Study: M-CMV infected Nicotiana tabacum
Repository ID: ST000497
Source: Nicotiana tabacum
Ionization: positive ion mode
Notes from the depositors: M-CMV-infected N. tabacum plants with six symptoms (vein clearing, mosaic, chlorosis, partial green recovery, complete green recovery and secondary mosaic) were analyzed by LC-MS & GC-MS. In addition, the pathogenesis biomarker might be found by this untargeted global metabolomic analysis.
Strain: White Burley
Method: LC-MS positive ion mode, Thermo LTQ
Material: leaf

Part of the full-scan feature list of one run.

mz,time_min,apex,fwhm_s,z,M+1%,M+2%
296.2,1.90,1.4e4,4,-,-,-
444.0,1.91,5.8e4,2,1,34,-
297.0,1.91,2.5e4,2,-,-,-
714.0,1.91,2.0e4,2,-,-,-
353.0,1.91,1.8e4,3,-,-,-
239.2,1.91,1.6e4,3,-,-,-
556.3,1.91,1.2e4,2,1,46,-
250.1,1.91,1.2e4,3,-,-,-
435.1,1.92,4.1e4,3,1,16,-
235.2,1.93,2.0e4,2,-,-,-
418.2,1.93,1.5e4,3,-,-,-
419.3,1.93,1.3e4,2,-,-,-
270.1,1.93,6.7e4,2,1,16,-
100.0,1.93,5.6e4,2,-,-,-
275.2,1.93,2.6e4,2,-,-,-
225.2,1.93,2.6e4,3,-,-,-
492.2,1.93,2.1e4,1,1,33,29
354.2,1.93,2.1e4,1,-,-,-
227.2,1.93,1.9e4,2,-,-,-
289.2,1.93,1.7e4,2,-,-,-
465.5,1.93,1.6e4,2,-,-,-
284.0,1.94,3.6e4,3,-,-,-
449.3,1.94,2.6e4,3,1,35,-
659.6,1.94,2.4e4,2,1,33,14
298.2,1.94,2.2e4,3,-,-,-
316.2,1.94,2.0e4,3,-,-,-
219.2,1.95,2.8e4,2,-,-,-
388.2,1.95,2.3e4,3,-,-,-
221.2,1.95,2.2e4,2,-,-,-
441.3,1.96,1.4e4,2,1,39,-
105.0,1.96,5.9e4,2,-,-,-
324.1,1.96,4.3e4,4,-,-,-
153.9,1.96,1.2e4,3,-,-,-
374.2,1.97,6.1e4,2,1,25,12
260.2,1.97,3.9e4,2,1,21,-
270.1,1.97,3.8e4,2,-,-,-
361.3,1.97,2.8e4,2,1,33,-
319.4,1.97,2.7e4,2,-,-,-
401.1,1.97,2.1e4,4,-,-,-
408.3,1.97,1.4e4,3,-,-,-
257.1,1.98,1.6e4,2,-,-,-
483.2,1.98,1.3e4,3,-,-,-
242.2,1.98,1.2e4,3,-,-,-
389.2,1.98,1.2e4,3,-,-,-
385.2,1.99,2.2e4,2,-,-,-
627.6,1.99,3.9e4,2,1,40,-
162.1,1.99,3.6e4,2,-,-,-
339.2,2.01,5.0e4,2,-,-,-
448.0,2.01,1.6e4,3,-,-,-
342.2,2.01,1.3e4,2,-,-,-
316.2,2.01,4.1e4,2,-,-,-
386.2,2.01,3.5e4,2,-,-,-
328.3,2.01,1.9e4,2,-,-,-
469.3,2.01,1.3e4,2,1,25,-
353.2,2.02,5.0e4,2,1,17,22
303.4,2.02,1.6e4,4,-,-,-
182.1,2.03,6.7e4,3,-,-,-
347.4,2.03,4.8e4,3,-,-,-
309.2,2.03,1.5e4,4,-,-,-
449.3,2.04,4.1e4,2,1,30,9
226.2,2.04,1.2e4,4,-,-,-
217.2,2.04,3.5e4,2,-,-,-
178.2,2.04,2.6e4,6,-,-,-
175.1,2.04,2.0e4,2,-,-,-
306.2,2.04,1.5e4,2,-,-,-
248.2,2.04,1.2e4,2,-,-,-
390.7,2.05,1.7e4,4,-,-,-
165.1,2.05,1.5e4,43,-,-,-
344.2,2.05,1.3e4,4,-,-,-
320.3,2.06,2.8e4,2,1,28,-
268.2,2.06,2.2e4,2,-,-,-
140.1,2.06,1.9e4,2,-,-,-
335.2,2.06,3.4e4,2,-,-,-
188.1,2.06,2.4e4,3,-,-,-
340.3,2.06,1.8e4,2,-,-,-
346.3,2.06,1.6e4,3,-,-,-
474.4,2.06,1.3e4,5,-,-,-
409.4,2.07,1.9e4,4,-,-,-
218.1,2.08,4.1e4,2,-,-,-
310.2,2.08,3.9e4,3,1,26,-
315.3,2.08,1.3e4,3,-,-,-
484.0,2.09,2.9e4,3,1,24,-
257.0,2.09,2.2e4,2,-,-,-
293.4,2.09,1.9e4,2,-,-,-
341.1,2.09,1.8e4,2,-,-,-
244.2,2.09,1.4e4,6,-,-,-
234.2,2.10,4.6e4,2,-,-,-
355.2,2.10,2.1e4,2,-,-,-
385.6,2.10,1.9e4,3,-,-,-
238.2,2.10,1.6e4,2,-,-,-
214.2,2.10,1.2e4,6,-,-,-
460.4,2.10,1.2e4,3,-,-,-
519.2,2.11,1.2e4,2,-,-,-
296.2,2.12,3.6e4,2,1,22,-
208.1,2.12,1.2e4,7,-,-,-
367.3,2.14,1.6e4,2,-,-,-
298.2,2.14,1.5e4,2,-,-,-
382.1,2.14,1.3e4,2,-,-,-
359.0,2.14,6.9e4,2,1,17,8
155.2,2.14,5.9e4,2,1,14,-
